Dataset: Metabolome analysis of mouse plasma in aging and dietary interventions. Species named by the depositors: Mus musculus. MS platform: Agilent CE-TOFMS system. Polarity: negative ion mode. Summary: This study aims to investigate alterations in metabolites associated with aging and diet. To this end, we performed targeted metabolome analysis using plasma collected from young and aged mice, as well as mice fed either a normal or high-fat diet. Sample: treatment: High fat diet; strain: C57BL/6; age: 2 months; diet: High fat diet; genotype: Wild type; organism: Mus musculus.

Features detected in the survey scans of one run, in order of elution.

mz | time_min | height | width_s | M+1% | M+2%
174.987 | 12.27 | 1.1e4 | 3 | - | -
120.741 | 12.27 | 3.0e3 | 5 | - | -
61.646 | 12.27 | 1.7e3 | 10 | - | -
92.688 | 12.27 | 1.4e3 | 5 | - | -
60.184 | 12.28 | 6.9e3 | 29 | - | -
58.656 | 12.28 | 4.0e3 | 7 | - | -
60.781 | 12.28 | 2.9e3 | 6 | - | -
61.742 | 12.28 | 1.5e3 | 4 | - | -
60.292 | 12.29 | 5.5e3 | 6 | - | -
92.191 | 12.29 | 5.1e3 | 12 | - | -
118.983 | 12.29 | 1.7e3 | 7 | - | -
60.324 | 12.30 | 5.1e3 | 5 | - | -
62.037 | 12.31 | 2.4e3 | 6 | - | -
75.980 | 12.31 | 2.4e3 | 77 | - | -
106.025 | 12.31 | 1.8e3 | 5 | - | -
122.041 | 12.33 | 2.9e3 | 7 | - | -
61.545 | 12.34 | 1.7e3 | 5 | - | -
144.991 | 12.34 | 1.7e3 | 3 | - | -
120.409 | 12.35 | 4.3e3 | 5 | - | -
92.403 | 12.35 | 2.4e3 | 5 | - | -
124.036 | 12.36 | 2.1e3 | 4 | - | -
61.090 | 12.37 | 3.2e3 | 5 | - | -
60.763 | 12.37 | 3.0e3 | 5 | - | -
194.984 | 12.37 | 1.9e3 | 5 | - | -
106.021 | 12.37 | 1.8e3 | 21 | - | -
118.964 | 12.37 | 1.7e3 | 3 | - | -
283.262 | 12.38 | 1.5e3 | 695 | - | -
121.785 | 12.38 | 1.5e3 | 4 | - | -
152.059 | 12.39 | 1.9e3 | 39 | - | -
58.509 | 12.40 | 2.6e3 | 7 | - | -
150.044 | 12.40 | 1.4e3 | 5 | - | -
60.899 | 12.41 | 2.6e3 | 5 | - | -
134.044 | 12.41 | 2.6e3 | 71 | - | -
121.657 | 12.41 | 1.6e3 | 7 | - | -
194.989 | 12.44 | 1.8e3 | 5 | - | -
92.381 | 12.45 | 2.6e3 | 9 | - | -
60.297 | 12.46 | 5.4e3 | 7 | - | -
92.520 | 12.47 | 1.9e3 | 8 | - | -
120.173 | 12.48 | 7.5e3 | 15 | - | -
118.552 | 12.48 | 1.8e3 | 5 | - | -
92.190 | 12.49 | 4.9e3 | 7 | - | -
61.317 | 12.49 | 2.0e3 | 7 | - | -
65.998 | 12.49 | 1.4e3 | 11 | - | -
92.162 | 12.50 | 8.8e3 | 12 | - | -
60.166 | 12.50 | 6.9e3 | 13 | - | -
120.600 | 12.50 | 3.6e3 | 5 | - | -
61.408 | 12.50 | 1.9e3 | 5 | - | -
94.991 | 12.50 | 1.7e3 | 23 | - | -
118.958 | 12.50 | 1.6e3 | 7 | - | -
92.258 | 12.51 | 3.6e3 | 5 | - | -
120.785 | 12.51 | 3.0e3 | 3 | - | -
152.064 | 12.51 | 1.7e3 | 7 | - | -
194.984 | 12.51 | 1.7e3 | 5 | - | -
59.851 | 12.55 | 8.8e3 | 7 | - | -
120.593 | 12.57 | 3.4e3 | 7 | - | -
194.988 | 12.57 | 2.4e3 | 11 | - | -
121.413 | 12.57 | 1.9e3 | 7 | - | -
121.650 | 12.57 | 1.6e3 | 5 | - | -
123.993 | 12.59 | 1.9e3 | 12 | - | -
118.009 | 12.59 | 1.8e3 | 5 | - | -
61.162 | 12.60 | 2.5e3 | 7 | - | -
118.148 | 12.60 | 2.1e3 | 7 | - | -
61.281 | 12.60 | 2.0e3 | 7 | - | -
59.742 | 12.61 | 1.1e4 | 6 | - | -
60.320 | 12.61 | 5.3e3 | 9 | - | -
120.651 | 12.61 | 3.4e3 | 9 | - | -
121.624 | 12.63 | 1.7e3 | 5 | - | -
92.162 | 12.64 | 5.6e3 | 5 | - | -
92.191 | 12.64 | 4.5e3 | 8 | - | -
61.359 | 12.64 | 2.1e3 | 7 | - | -
121.355 | 12.64 | 2.0e3 | 7 | - | -
60.518 | 12.65 | 4.0e3 | 9 | - | -
118.590 | 12.65 | 1.8e3 | 4 | - | -
60.297 | 12.67 | 5.5e3 | 5 | - | -
60.899 | 12.67 | 2.8e3 | 3 | - | -
120.447 | 12.68 | 4.1e3 | 9 | - | -
118.438 | 12.69 | 1.9e3 | 5 | - | -
168.993 | 12.69 | 1.6e3 | 3 | - | -
121.419 | 12.70 | 1.7e3 | 5 | - | -
58.838 | 12.71 | 4.2e3 | 6 | - | -
92.336 | 12.71 | 3.0e3 | 10 | - | -
61.463 | 12.71 | 1.8e3 | 8 | - | -
94.989 | 12.71 | 1.7e3 | 5 | - | -
58.802 | 12.73 | 4.3e3 | 7 | - | -
120.472 | 12.73 | 4.0e3 | 9 | - | -
61.090 | 12.73 | 3.2e3 | 13 | - | -
120.990 | 12.73 | 2.3e3 | 4 | - | -
92.147 | 12.74 | 1.0e4 | 5 | - | -
60.890 | 12.74 | 2.6e3 | 5 | - | -
60.863 | 12.76 | 2.7e3 | 9 | - | -
123.993 | 12.76 | 2.1e3 | 13 | - | -
61.313 | 12.76 | 2.0e3 | 5 | - | -
150.048 | 12.76 | 1.6e3 | 21 | - | -
118.185 | 12.77 | 2.0e3 | 4 | - | -
121.701 | 12.77 | 1.5e3 | 7 | - | -
60.677 | 12.78 | 3.2e3 | 6 | - | -
666.025 | 12.78 | 1.4e3 | 84 | - | -
118.388 | 12.79 | 2.0e3 | 11 | - | -
119.814 | 12.80 | 8.9e3 | 5 | - | -
60.437 | 12.80 | 4.4e3 | 9 | - | -
121.945 | 12.80 | 1.6e3 | 6 | - | -
194.989 | 12.82 | 2.2e3 | 15 | - | -
152.064 | 12.83 | 1.8e3 | 7 | - | -
61.655 | 12.83 | 1.5e3 | 5 | - | -
120.772 | 12.84 | 2.8e3 | 5 | - | -
124.035 | 12.84 | 2.0e3 | 7 | - | -
121.868 | 12.84 | 1.5e3 | 5 | - | -
61.838 | 12.85 | 1.4e3 | 4 | - | -
62.030 | 12.86 | 2.4e3 | 20 | - | -
118.287 | 12.86 | 2.0e3 | 5 | - | -
92.133 | 12.87 | 1.0e4 | 39 | - | -
60.768 | 12.87 | 3.0e3 | 7 | - | -
60.926 | 12.87 | 2.5e3 | 5 | - | -
61.673 | 12.88 | 1.7e3 | 9 | - | -
65.999 | 12.88 | 1.5e3 | 17 | - | -
210.026 | 12.89 | 3.2e3 | 3 | - | -
120.894 | 12.89 | 2.7e3 | 5 | - | -
92.191 | 12.90 | 4.5e3 | 9 | - | -
58.847 | 12.90 | 4.2e3 | 7 | - | -
60.528 | 12.90 | 3.9e3 | 5 | - | -
58.967 | 12.92 | 4.4e3 | 4 | - | -
60.636 | 12.93 | 3.3e3 | 6 | - | -
150.044 | 12.93 | 1.4e3 | 9 | - | -
61.902 | 12.93 | 1.4e3 | 8 | - | -
194.984 | 12.94 | 2.0e3 | 7 | - | -
77.023 | 12.94 | 1.4e3 | 34 | - | -
171.009 | 12.95 | 9.6e3 | 3 | - | -
60.320 | 12.95 | 5.3e3 | 10 | - | -
92.482 | 12.95 | 1.9e3 | 5 | - | -
152.060 | 12.95 | 1.8e3 | 11 | - | -
118.927 | 12.96 | 1.8e3 | 5 | - | -
118.692 | 12.96 | 1.7e3 | 6 | - | -
61.646 | 12.96 | 1.6e3 | 9 | - | -
58.740 | 12.97 | 4.1e3 | 9 | - | -
152.063 | 12.98 | 1.8e3 | 4 | - | -
118.730 | 12.98 | 1.6e3 | 3 | - | -
121.771 | 12.98 | 1.5e3 | 6 | - | -
61.728 | 12.98 | 1.5e3 | 7 | - | -
60.954 | 12.99 | 2.6e3 | 14 | - | -
119.873 | 13.00 | 8.0e3 | 5 | - | -
60.781 | 13.00 | 3.0e3 | 8 | - | -
60.922 | 13.00 | 2.7e3 | 7 | - | -
121.246 | 13.02 | 2.1e3 | 4 | - | -
94.992 | 13.02 | 1.9e3 | 33 | - | -
187.100 | 13.03 | 3.3e3 | 4 | - | -
682.023 | 13.03 | 1.9e3 | 75 | - | -
58.501 | 13.04 | 2.3e3 | 6 | - | -
92.162 | 13.05 | 5.7e3 | 22 | - | -
60.623 | 13.05 | 3.4e3 | 7 | - | -
61.190 | 13.06 | 2.4e3 | 5 | - | -
61.436 | 13.07 | 1.9e3 | 4 | - | -
60.184 | 13.08 | 6.6e3 | 10 | - | -
61.090 | 13.08 | 3.1e3 | 5 | - | -
60.863 | 13.09 | 2.7e3 | 3 | - | -
106.025 | 13.10 | 1.8e3 | 7 | - | -
61.094 | 13.14 | 3.1e3 | 5 | - | -
123.990 | 13.14 | 1.7e3 | 16 | - | -
194.984 | 13.16 | 2.0e3 | 11 | - | -
118.818 | 13.16 | 1.7e3 | 6 | - | -
121.753 | 13.16 | 1.5e3 | 5 | - | -
152.060 | 13.17 | 1.9e3 | 9 | - | -
121.483 | 13.17 | 1.8e3 | 11 | - | -
60.374 | 13.18 | 4.8e3 | 4 | - | -
118.933 | 13.18 | 1.9e3 | 13 | - | -
121.560 | 13.18 | 1.7e3 | 11 | - | -
72.994 | 13.18 | 1.5e3 | 55 | - | -
62.028 | 13.19 | 2.4e3 | 4 | - | -
61.199 | 13.19 | 2.3e3 | 5 | - | -
124.991 | 13.20 | 2.5e3 | 5 | - | -
118.015 | 13.20 | 1.8e3 | 6 | - | -
60.121 | 13.23 | 8.6e3 | 5 | - | -
61.527 | 13.23 | 1.7e3 | 3 | - | -
61.842 | 13.24 | 1.5e3 | 7 | - | -
60.184 | 13.25 | 6.5e3 | 5 | - | -
137.047 | 13.25 | 2.2e3 | 192 | - | -
92.616 | 13.25 | 1.5e3 | 9 | - | -
121.381 | 13.26 | 2.0e3 | 4 | - | -
118.730 | 13.26 | 1.7e3 | 11 | - | -
120.173 | 13.27 | 7.4e3 | 3 | - | -
60.410 | 13.27 | 4.6e3 | 6 | - | -
120.798 | 13.27 | 3.0e3 | 4 | - | -
121.233 | 13.27 | 2.3e3 | 7 | - | -
118.856 | 13.27 | 1.6e3 | 7 | - | -
60.116 | 13.28 | 8.9e3 | 3 | - | -
60.690 | 13.28 | 3.3e3 | 7 | - | -
121.201 | 13.28 | 2.2e3 | 5 | - | -
118.438 | 13.28 | 1.9e3 | 5 | - | -
61.482 | 13.28 | 1.9e3 | 7 | - | -
194.989 | 13.28 | 1.7e3 | 5 | - | -
120.358 | 13.29 | 4.9e3 | 10 | - | -
61.090 | 13.31 | 3.1e3 | 3 | - | -
121.387 | 13.32 | 2.0e3 | 7 | - | -
60.166 | 13.33 | 6.9e3 | 13 | - | -
121.349 | 13.33 | 2.0e3 | 7 | - | -
58.785 | 13.34 | 4.1e3 | 9 | - | -
60.727 | 13.34 | 3.1e3 | 8 | - | -
121.317 | 13.34 | 2.0e3 | 8 | - | -
61.659 | 13.34 | 1.6e3 | 5 | - | -
61.181 | 13.35 | 2.4e3 | 11 | - | -
150.048 | 13.35 | 1.5e3 | 31 | - | -
58.972 | 13.36 | 4.4e3 | 8 | - | -
144.996 | 13.36 | 2.1e3 | 26 | - | -
118.971 | 13.36 | 1.6e3 | 4 | - | -
117.983 | 13.36 | 1.5e3 | 5 | - | -
60.908 | 13.37 | 2.5e3 | 7 | - | -
60.473 | 13.38 | 4.1e3 | 4 | - | -
121.547 | 13.38 | 1.7e3 | 7 | - | -
60.437 | 13.41 | 4.6e3 | 7 | - | -
92.291 | 13.41 | 3.4e3 | 11 | - | -
60.872 | 13.41 | 2.7e3 | 4 | - | -
60.931 | 13.41 | 2.6e3 | 6 | - | -
137.048 | 13.41 | 1.8e3 | 5 | - | -
118.933 | 13.41 | 1.8e3 | 4 | - | -
60.464 | 13.44 | 4.2e3 | 5 | - | -
120.485 | 13.44 | 3.9e3 | 5 | - | -
121.483 | 13.44 | 1.7e3 | 5 | - | -
118.869 | 13.44 | 1.7e3 | 9 | - | -
61.263 | 13.45 | 2.2e3 | 9 | - | -
124.035 | 13.45 | 2.2e3 | 29 | - | -
118.622 | 13.45 | 1.9e3 | 11 | - | -
61.673 | 13.45 | 1.6e3 | 7 | - | -
118.084 | 13.46 | 1.9e3 | 5 | - | -
120.613 | 13.47 | 3.6e3 | 13 | - | -
121.393 | 13.47 | 2.0e3 | 6 | - | -
118.016 | 13.47 | 1.8e3 | 4 | - | -
77.996 | 13.48 | 4.1e3 | 67 | - | -
134.044 | 13.48 | 2.7e3 | 128 | - | -
121.240 | 13.48 | 2.2e3 | 5 | - | -
152.064 | 13.48 | 2.1e3 | 11 | - | -
121.624 | 13.48 | 1.7e3 | 9 | - | -
94.016 | 13.49 | 4.5e3 | 104 | - | -
58.624 | 13.49 | 3.7e3 | 7 | - | -
194.984 | 13.49 | 1.8e3 | 5 | - | -
62.031 | 13.51 | 2.3e3 | 7 | - | -
121.470 | 13.51 | 1.8e3 | 7 | - | -
60.166 | 13.52 | 6.8e3 | 17 | - | -
61.432 | 13.52 | 1.9e3 | 7 | - | -
58.559 | 13.53 | 3.1e3 | 7 | - | -
121.829 | 13.53 | 1.4e3 | 7 | - | -
120.274 | 13.54 | 5.4e3 | 5 | - | -
92.191 | 13.54 | 5.3e3 | 12 | - | -
120.473 | 13.55 | 3.9e3 | 5 | - | -
92.268 | 13.55 | 3.7e3 | 6 | - | -
118.179 | 13.55 | 2.2e3 | 6 | - | -
121.560 | 13.55 | 1.6e3 | 10 | - | -
61.737 | 13.55 | 1.6e3 | 8 | - | -
92.133 | 13.56 | 1.0e4 | 19 | - | -
60.826 | 13.56 | 2.8e3 | 5 | - | -
60.845 | 13.57 | 2.7e3 | 6 | - | -
137.047 | 13.57 | 1.9e3 | 23 | - | -
60.121 | 13.58 | 8.9e3 | 6 | - | -
62.058 | 13.58 | 1.5e3 | 5 | - | -
118.287 | 13.59 | 2.1e3 | 6 | - | -
121.727 | 13.59 | 1.5e3 | 4 | - | -
120.971 | 13.61 | 2.4e3 | 5 | - | -
118.749 | 13.61 | 1.8e3 | 5 | - | -
58.629 | 13.62 | 3.6e3 | 5 | - | -
152.059 | 13.62 | 2.0e3 | 29 | - | -
199.967 | 13.63 | 2.0e3 | 4 | - | -
123.993 | 13.63 | 1.7e3 | 9 | - | -
61.783 | 13.64 | 1.5e3 | 11 | - | -
120.396 | 13.65 | 4.5e3 | 7 | - | -
92.576 | 13.65 | 1.6e3 | 6 | - | -
60.365 | 13.66 | 4.8e3 | 5 | - | -
60.722 | 13.66 | 3.3e3 | 5 | - | -
121.881 | 13.66 | 1.5e3 | 4 | - | -
121.176 | 13.67 | 2.4e3 | 5 | - | -
194.989 | 13.68 | 2.0e3 | 18 | - | -
121.348 | 13.68 | 2.0e3 | 8 | - | -
121.681 | 13.68 | 1.6e3 | 5 | - | -
60.917 | 13.69 | 2.6e3 | 5 | - | -
118.059 | 13.69 | 1.8e3 | 6 | - | -
65.998 | 13.69 | 1.5e3 | 33 | - | -
118.097 | 13.71 | 1.8e3 | 5 | - | -
119.854 | 13.72 | 7.6e3 | 5 | - | -
101.022 | 13.72 | 7.1e3 | 3 | - | -
60.242 | 13.72 | 6.0e3 | 4 | - | -
60.691 | 13.72 | 3.3e3 | 6 | - | -
194.984 | 13.72 | 1.9e3 | 5 | - | -
106.017 | 13.72 | 1.6e3 | 5 | - | -
61.399 | 13.73 | 1.9e3 | 5 | - | -
61.820 | 13.73 | 1.5e3 | 5 | - | -
710.050 | 13.75 | 4.9e3 | 16 | - | -
60.945 | 13.75 | 2.5e3 | 7 | - | -
85.028 | 13.75 | 1.8e3 | 10 | - | -
187.039 | 13.76 | 7.5e3 | 13 | - | -
118.426 | 13.76 | 1.7e3 | 5 | - | -
60.673 | 13.77 | 3.2e3 | 5 | - | -
91.029 | 13.78 | 3.6e3 | 15 | - | -
118.287 | 13.78 | 2.1e3 | 6 | - | -
181.063 | 13.78 | 1.7e3 | 12 | - | -
121.599 | 13.78 | 1.6e3 | 6 | - | -
60.274 | 13.79 | 5.4e3 | 5 | - | -
121.175 | 13.79 | 2.4e3 | 6 | - | -
61.299 | 13.79 | 2.0e3 | 7 | - | -
94.992 | 13.79 | 1.6e3 | 12 | - | -
120.274 | 13.81 | 5.3e3 | 5 | - | -
106.021 | 13.82 | 1.5e3 | 4 | - | -
135.032 | 13.85 | 2.7e3 | 19 | - | -
118.457 | 13.85 | 1.8e3 | 7 | - | -
60.537 | 13.86 | 3.6e3 | 5 | - | -
61.390 | 13.86 | 1.8e3 | 4 | - | -
186.045 | 13.86 | 1.7e3 | 5 | - | -
58.642 | 13.87 | 3.7e3 | 5 | - | -
118.673 | 13.87 | 1.6e3 | 5 | - | -
92.269 | 13.92 | 3.4e3 | 6 | - | -
120.721 | 13.92 | 3.1e3 | 5 | - | -
118.110 | 13.92 | 1.9e3 | 3 | - | -
124.035 | 13.92 | 1.8e3 | 6 | - | -
118.971 | 13.92 | 1.7e3 | 5 | - | -
137.043 | 13.92 | 1.7e3 | 7 | - | -
61.682 | 13.92 | 1.5e3 | 4 | - | -
118.413 | 13.93 | 1.9e3 | 5 | - | -
60.220 | 13.94 | 5.9e3 | 8 | - | -
58.736 | 13.94 | 4.2e3 | 3 | - | -
120.173 | 13.95 | 7.2e3 | 5 | - | -
58.941 | 13.95 | 4.4e3 | 5 | - | -
60.836 | 13.95 | 2.7e3 | 3 | - | -
61.217 | 13.95 | 2.3e3 | 7 | - | -
61.591 | 13.95 | 1.8e3 | 5 | - | -
60.116 | 13.96 | 8.8e3 | 7 | - | -
58.972 | 13.97 | 4.1e3 | 5 | - | -
58.713 | 13.97 | 4.0e3 | 9 | - | -
106.021 | 13.97 | 1.8e3 | 5 | - | -
61.162 | 13.98 | 2.3e3 | 5 | - | -
120.268 | 14.00 | 5.5e3 | 5 | - | -
121.509 | 14.00 | 1.7e3 | 5 | - | -
119.835 | 14.01 | 8.5e3 | 5 | - | -
62.028 | 14.01 | 2.5e3 | 7 | - | -
118.780 | 14.01 | 1.6e3 | 9 | - | -
118.653 | 14.02 | 1.7e3 | 5 | - | -
59.761 | 14.03 | 1.0e4 | 3 | - | -
58.798 | 14.03 | 4.1e3 | 5 | - | -
122.046 | 14.03 | 2.7e3 | 5 | - | -
120.926 | 14.03 | 2.6e3 | 5 | - | -
194.989 | 14.03 | 1.8e3 | 11 | - | -
106.025 | 14.03 | 1.7e3 | 3 | - | -
61.696 | 14.03 | 1.5e3 | 6 | - | -
152.064 | 14.04 | 1.9e3 | 20 | - | -
61.673 | 14.04 | 1.6e3 | 5 | - | -
120.173 | 14.05 | 7.3e3 | 4 | - | -
92.258 | 14.07 | 3.8e3 | 5 | - | -
61.145 | 14.07 | 2.5e3 | 9 | - | -
92.554 | 14.07 | 1.8e3 | 5 | - | -
118.844 | 14.07 | 1.6e3 | 6 | - | -
92.133 | 14.08 | 1.0e4 | 9 | - | -
60.148 | 14.08 | 7.2e3 | 7 | - | -
60.166 | 14.08 | 6.9e3 | 15 | - | -
118.217 | 14.08 | 2.0e3 | 10 | - | -
60.627 | 14.10 | 3.5e3 | 10 | - | -
61.409 | 14.10 | 1.9e3 | 7 | - | -
194.984 | 14.10 | 1.9e3 | 9 | - | -
60.292 | 14.11 | 5.5e3 | 7 | - | -
120.370 | 14.11 | 4.9e3 | 3 | - | -
58.937 | 14.11 | 4.4e3 | 6 | - | -
60.555 | 14.11 | 3.7e3 | 5 | - | -
120.555 | 14.13 | 3.6e3 | 5 | - | -
59.824 | 14.14 | 9.3e3 | 8 | - | -
119.988 | 14.17 | 6.3e3 | 12 | - | -
106.021 | 14.17 | 1.9e3 | 8 | - | -
152.059 | 14.17 | 1.8e3 | 12 | - | -
137.047 | 14.18 | 1.9e3 | 15 | - | -
61.912 | 14.20 | 1.4e3 | 6 | - | -
60.410 | 14.21 | 4.6e3 | 4 | - | -
61.418 | 14.22 | 1.8e3 | 3 | - | -
92.147 | 14.23 | 9.7e3 | 7 | - | -
92.493 | 14.24 | 1.9e3 | 8 | - | -
121.394 | 14.24 | 1.9e3 | 4 | - | -
124.035 | 14.25 | 2.1e3 | 21 | - | -
118.838 | 14.25 | 1.5e3 | 5 | - | -
120.958 | 14.26 | 2.6e3 | 6 | - | -
60.954 | 14.26 | 2.5e3 | 9 | - | -
61.682 | 14.26 | 1.6e3 | 10 | - | -
60.799 | 14.27 | 2.8e3 | 5 | - | -
150.048 | 14.27 | 1.7e3 | 7 | - | -
61.108 | 14.28 | 2.7e3 | 4 | - | -
134.044 | 14.28 | 2.7e3 | 128 | - | -
121.355 | 14.28 | 2.1e3 | 11 | - | -
61.163 | 14.30 | 2.4e3 | 6 | - | -
61.290 | 14.30 | 2.1e3 | 5 | - | -
60.166 | 14.31 | 6.9e3 | 6 | - | -
118.331 | 14.31 | 2.2e3 | 6 | - | -
92.133 | 14.32 | 1.0e4 | 7 | - | -
91.035 | 14.32 | 1.8e3 | 19 | - | -
60.184 | 14.33 | 7.0e3 | 37 | - | -
120.651 | 14.33 | 3.2e3 | 5 | - | -
123.988 | 14.33 | 1.9e3 | 9 | - | -
121.869 | 14.33 | 1.4e3 | 5 | - | -
106.021 | 14.34 | 1.9e3 | 26 | - | -
61.527 | 14.34 | 1.8e3 | 4 | - | -
118.755 | 14.34 | 1.6e3 | 6 | - | -
119.746 | 14.35 | 1.0e4 | 7 | - | -
61.226 | 14.35 | 2.3e3 | 6 | - | -
137.043 | 14.35 | 1.8e3 | 3 | - | -
94.992 | 14.35 | 1.6e3 | 37 | - | -
118.047 | 14.36 | 1.9e3 | 3 | - | -
121.766 | 14.36 | 1.5e3 | 5 | - | -
120.185 | 14.37 | 7.3e3 | 6 | - | -
194.984 | 14.37 | 2.0e3 | 15 | - | -
58.941 | 14.39 | 4.4e3 | 7 | - | -
